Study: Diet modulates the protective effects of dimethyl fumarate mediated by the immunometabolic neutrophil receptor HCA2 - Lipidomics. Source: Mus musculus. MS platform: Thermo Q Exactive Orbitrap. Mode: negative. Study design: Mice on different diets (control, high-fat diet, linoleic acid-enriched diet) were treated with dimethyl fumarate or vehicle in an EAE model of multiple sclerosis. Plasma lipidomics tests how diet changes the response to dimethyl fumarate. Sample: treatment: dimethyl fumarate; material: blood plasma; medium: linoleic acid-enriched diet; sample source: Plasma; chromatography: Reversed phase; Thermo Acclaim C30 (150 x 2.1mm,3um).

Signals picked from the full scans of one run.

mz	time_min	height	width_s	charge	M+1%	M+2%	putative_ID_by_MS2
842.592	10.19	4.6e6	22	1	51	-	PC 37:3, C45H84NO8P [M+HCOO]-
1680.141	10.19	2.7e6	15	1	109	63
1622.173	10.19	1.9e6	15	1	111	59
964.552	10.19	1.7e6	32	1	57	19
1600.157	10.19	1.4e6	15	1	96	53
748.530	10.26	4.3e6	28	1	49	11
774.530	10.26	1.4e6	14	-	-	-
1706.156	10.26	1.1e6	26	1	107	-
878.593	10.32	1.4e8	18	1	55	18	PC 40:6, C48H84NO8P [M+HCOO]-
854.592	10.32	4.8e7	22	1	54	-	PC 38:4, C46H84NO8P [M+HCOO]-
818.573	10.32	9.4e6	14	1	52	15
946.580	10.32	6.0e6	14	1	56	19
1662.169	10.32	5.5e6	14	1	97	70
794.572	10.32	3.9e6	18	1	50	14
1689.188	10.32	3.3e6	14	-	-	-
904.608	10.32	2.6e6	14	1	53	-
892.608	10.32	1.4e6	18	1	57	21
1730.155	10.32	1.4e6	12	1	117	-
778.562	10.39	5.3e7	18	1	44	12
775.598	10.39	2.1e7	14	1	48	12	SM 36:1;O2, C41H83N2O6P [M+HCOO]-
718.540	10.39	9.0e6	18	1	44	-
715.576	10.39	5.5e6	14	1	48	-
788.582	10.39	3.9e6	14	1	45	-
582.511	10.39	2.6e6	14	-	-	-
1609.190	10.39	1.1e6	30	-	-	-
887.566	10.43	2.0e7	14	1	51	16	PI 38:3, C47H85O13P [M-H]-
911.566	10.43	9.2e6	14	1	53	19	PI 40:5, C49H85O13P [M-H]-
1452.857	10.43	7.9e6	14	1	79	38
1638.166	10.43	6.3e6	26	1	105	-
1588.150	10.43	3.1e6	14	1	74	-
801.614	10.43	2.0e6	14	1	46	-	SM 38:2;O2, C43H85N2O6P [M+HCOO]-
1535.173	10.43	2.0e6	10	1	100	-
824.545	10.50	1.7e7	15	1	47	-
1538.135	10.50	5.3e6	15	1	107	49
2297.706	10.50	1.6e6	15	1	132	-
1647.143	10.50	1.6e6	18	1	72	-
1584.119	10.50	1.2e6	15	1	87	-
2397.731	10.50	1.2e6	18	1	143	-
804.578	10.56	8.8e8	19	1	48	13
1564.153	10.56	1.3e8	16	1	94	48
744.556	10.56	1.3e8	16	1	46	12
2323.720	10.56	2.3e7	16	1	144	106
872.564	10.56	9.5e6	22	1	53	15
818.593	10.56	8.2e6	19	1	52	-
1632.138	10.56	5.7e6	19	1	107	46
848.602	10.56	3.9e6	18	1	56	14	C45H87NO11P-
1426.842	10.56	2.9e6	19	1	86	36
745.504	10.56	2.1e6	16	1	34	-
2391.705	10.56	1.9e6	16	1	159	-
1578.164	10.56	1.6e6	16	1	92	-
258.309	10.56	1.3e6	16	-	-	-
1590.167	10.63	2.4e7	15	1	98	49
2349.735	10.63	5.7e6	15	1	130	100
724.529	10.63	1.6e6	26	1	35	-
830.592	10.69	1.6e8	18	1	49	14	PC 36:2, C44H84NO8P [M+HCOO]-
770.571	10.69	1.6e7	18	1	44	-
1658.157	10.69	2.3e6	14	1	101	56
844.607	10.69	1.7e6	18	-	-	-
740.525	10.69	1.2e6	14	1	51	-	C41H76NO8P [M-H]-
1614.167	10.75	2.1e7	17	1	99	64
1478.872	10.75	3.2e6	14	1	83	40
2399.750	10.75	2.1e6	14	1	155	-
1682.155	10.75	1.8e6	20	1	101	-
827.628	10.75	1.7e6	14	1	38	-	SM 40:3;O2, C45H87N2O6P [M+HCOO]-
2373.738	10.75	1.5e6	14	1	138	-
854.593	10.80	4.7e8	17	1	52	16	PC 38:4, C46H84NO8P [M+HCOO]-
794.572	10.80	4.2e7	17	1	52	14
1640.185	10.80	1.5e7	13	1	105	-
880.607	10.80	9.5e6	21	1	51	18	C49H87NO10P-
868.607	10.80	4.8e6	17	1	51	20	PC 38:4, C46H84NO8P [M+CH3COO]-
800.546	10.80	3.9e6	17	1	46	-
790.541	10.80	3.7e6	13	1	52	12	PE 40:6, C45H78NO8P [M-H]-
2423.750	10.80	3.1e6	13	1	153	-
2449.765	10.80	3.0e6	13	1	142	-
898.619	10.80	2.2e6	17	1	53	17
838.596	10.80	1.9e6	21	1	55	-
1690.199	10.80	1.6e6	13	1	92	58
1708.170	10.80	1.5e6	27	1	109	-
801.612	10.80	1.3e6	17	-	-	-	C43H85N2O6P [M+HCOO]-
1664.185	10.86	4.3e7	17	1	105	61
922.580	10.86	1.0e7	20	1	54	17
2473.764	10.86	5.6e6	13	1	163	-
1732.171	10.86	4.0e6	16	1	120	69
854.525	10.86	2.5e6	13	1	51	-
2541.751	10.86	1.4e6	16	1	130	-
844.564	10.86	1.2e6	20	1	51	42
990.567	10.91	1.5e6	14	-	-	-
1697.158	10.97	4.1e6	10	1	110	64
748.530	10.97	3.1e6	17	1	53	-	C43H76NO7P [M-H]-
913.581	10.97	2.6e6	14	-	-	-	PI 40:4, C49H87O13P [M-H]-
726.590	10.97	2.5e6	14	-	-	-	C42H80NO8-
1452.857	10.97	1.3e6	14	1	71	42
887.566	11.02	1.2e8	16	1	54	16	PI 38:3, C47H85O13P [M-H]-
858.610	11.02	2.9e6	33	1	19	-
2483.745	11.02	1.5e6	16	1	97	58
1741.143	11.02	1.1e6	10	1	110	68
1710.179	11.02	1.1e6	27	-	-	-
1776.142	11.02	1.1e6	10	1	114	-
1673.158	11.08	1.2e7	13	1	106	55
1642.194	11.08	9.2e6	17	1	68	29
716.524	11.08	3.3e6	20	1	44	-	PE 34:1, C39H76NO8P [M-H]-
2426.770	11.08	3.3e6	17	1	118	90
2458.738	11.08	3.0e6	17	1	160	-
1590.169	11.08	2.4e6	20	1	100	56
830.594	11.14	8.5e8	17	1	49	14	PC 36:2, C44H84NO8P [M+HCOO]-
1616.184	11.14	1.2e8	17	1	100	53
770.571	11.14	1.0e8	17	1	48	12
2401.766	11.14	1.9e7	17	1	153	-
844.607	11.14	7.9e6	17	1	54	14	PC 36:2, C44H84NO8P [M+CH3COO]-
874.618	11.14	3.7e6	17	1	59	17
820.563	11.14	2.1e6	20	1	58	34
1630.197	11.14	1.4e6	17	1	117	55
771.518	11.14	1.4e6	17	1	40	-
1684.172	11.18	6.4e6	23	1	100	53
2469.752	11.18	2.2e6	20	1	152	-
742.539	11.18	2.1e6	16	1	40	-
898.580	11.25	1.2e7	33	1	51	16	C46H86NNaO12P-
766.541	11.30	4.9e7	17	1	48	13
1552.132	11.30	6.0e6	13	1	102	49
2338.719	11.30	1.9e6	9	1	73	-
863.566	11.36	1.4e7	17	1	53	14	PI 36:1, C45H85O13P [M-H]-
834.527	11.36	2.3e6	17	1	51	14
842.592	11.36	2.3e6	21	1	62	-	C46H85NO10P-
1621.118	11.36	1.4e6	13	1	52	21
1752.158	11.36	1.4e6	21	1	95	54
1649.159	11.36	1.2e6	13	1	89	52
853.645	11.41	6.6e6	17	1	51	15
1466.874	11.41	3.3e6	14	1	83	39
808.552	11.47	3.1e6	14	1	52	-
966.568	11.47	2.6e6	23	1	56	19
1034.556	11.47	1.3e6	17	1	53	17
1498.900	11.53	3.1e6	17	1	84	37
471.385	11.53	1.1e6	14	-	-	-
840.614	11.58	4.2e6	17	1	50	12
742.541	11.64	1.9e7	14	1	47	11
948.596	11.64	4.9e6	20	1	57	19
750.545	11.64	2.6e6	17	1	37	13
906.624	11.64	2.1e6	14	1	59	14	PC 42:6, C50H88NO8P [M+HCOO]-
866.629	11.64	2.0e6	17	1	52	-
814.599	11.64	1.6e6	17	1	48	-
1666.200	11.64	1.6e6	14	1	96	-
1440.858	11.64	1.4e6	21	1	84	37
788.583	11.64	1.3e6	17	1	38	-
810.528	11.64	1.2e6	14	1	43	-
1016.583	11.64	1.1e6	24	1	64	-
880.608	11.69	9.0e7	17	1	54	19
818.593	11.69	1.4e7	21	1	51	47
1692.216	11.69	7.8e6	14	1	113	61
1716.216	11.69	2.0e6	14	1	114	80
1642.201	11.69	1.9e6	20	1	101	56
1760.203	11.69	1.9e6	17	1	115	64
758.572	11.69	1.4e6	21	1	47	12	C42H82NO8P [M-H]-
864.612	11.69	1.4e6	21	1	59	-
1630.200	11.69	1.3e6	17	1	102	57
1554.147	11.69	1.3e6	14	1	82	44
2503.810	11.69	1.1e6	17	1	158	-
856.609	11.76	1.7e8	21	1	53	15	PC 38:3, C46H86NO8P [M+HCOO]-
796.587	11.76	1.5e7	21	1	52	14	C45H84NO8P [M-H]-
1668.216	11.76	9.1e6	17	1	103	55
1736.202	11.76	2.9e6	23	1	105	58
870.622	11.76	1.8e6	33	1	54	15	PC 38:3, C46H86NO8P [M+CH3COO]-
924.596	11.82	9.2e6	33	1	52	17	C48H88NNaO12P-
774.546	11.82	8.8e6	14	1	51	16
1804.189	11.82	1.3e6	26	1	91	53
838.598	11.86	1.2e6	16	1	56	-
764.583	11.93	5.6e6	19	1	44	11
790.599	11.97	1.3e7	22	1	47	13
992.584	11.97	3.0e6	29	1	52	17
730.577	11.97	1.9e6	22	1	42	11	C41H81NO7P-
850.644	11.97	1.1e6	16	1	54	-
868.608	12.02	4.1e6	19	1	54	-	PC 39:4, C47H86NO8P [M+HCOO]-
1060.572	12.02	1.7e6	28	1	49	13
889.584	12.18	6.8e6	16	1	53	15
792.557	12.18	2.6e6	16	1	52	-	C45H80NO8P [M-H]-
768.557	12.18	2.5e6	16	1	46	-	PE 38:3, C43H80NO8P [M-H]-
700.531	12.18	2.2e6	20	1	43	-	C39H76NO7P [M-H]-
816.615	12.18	1.6e6	23	1	50	10	C44H86NO7P [M+HCOO]-
776.562	12.23	4.6e6	16	1	50	15
844.609	12.34	1.3e7	18	1	51	15	PC 37:2, C45H86NO8P [M+HCOO]-
840.615	12.34	8.4e6	18	1	52	15	C46H86NO7P [M+HCOO]-
726.546	12.34	1.2e6	17	1	40	-	C41H77NO7P-
912.597	12.34	1.2e6	14	1	62	-	C47H88NNaO12P-
784.588	12.34	1.1e6	18	1	52	-
750.546	12.41	2.1e7	14	1	49	12
882.624	12.41	9.8e6	18	1	55	18
1481.391	12.41	4.1e6	15	1	60	9
1548.876	12.41	3.5e6	18	1	85	39
802.562	12.41	2.7e6	14	1	41	-
818.533	12.41	1.4e6	14	1	49	-	C44H78NNaO9P-
856.609	12.46	1.2e8	19	1	53	16	PC 38:3, C46H86NO8P [M+HCOO]-
1480.891	12.46	7.9e7	18	1	84	38
796.587	12.46	1.0e7	15	1	51	13	C45H84NO8P [M-H]-
924.596	12.46	7.6e6	21	1	53	16	C48H88NNaO12P-
1668.216	12.46	4.0e6	15	1	110	57
2292.489	12.46	2.6e6	15	1	144	106
870.624	12.46	1.6e6	21	1	58	-	PC 38:3, C46H86NO8P [M+CH3COO]-
1168.750	12.46	1.6e6	15	2	132	-
1736.203	12.46	1.6e6	19	1	118	67
1887.193	12.46	1.4e6	15	2	124	-
915.599	12.53	2.2e6	15	1	59	-	PI 40:3, C49H89O13P [M-H]-
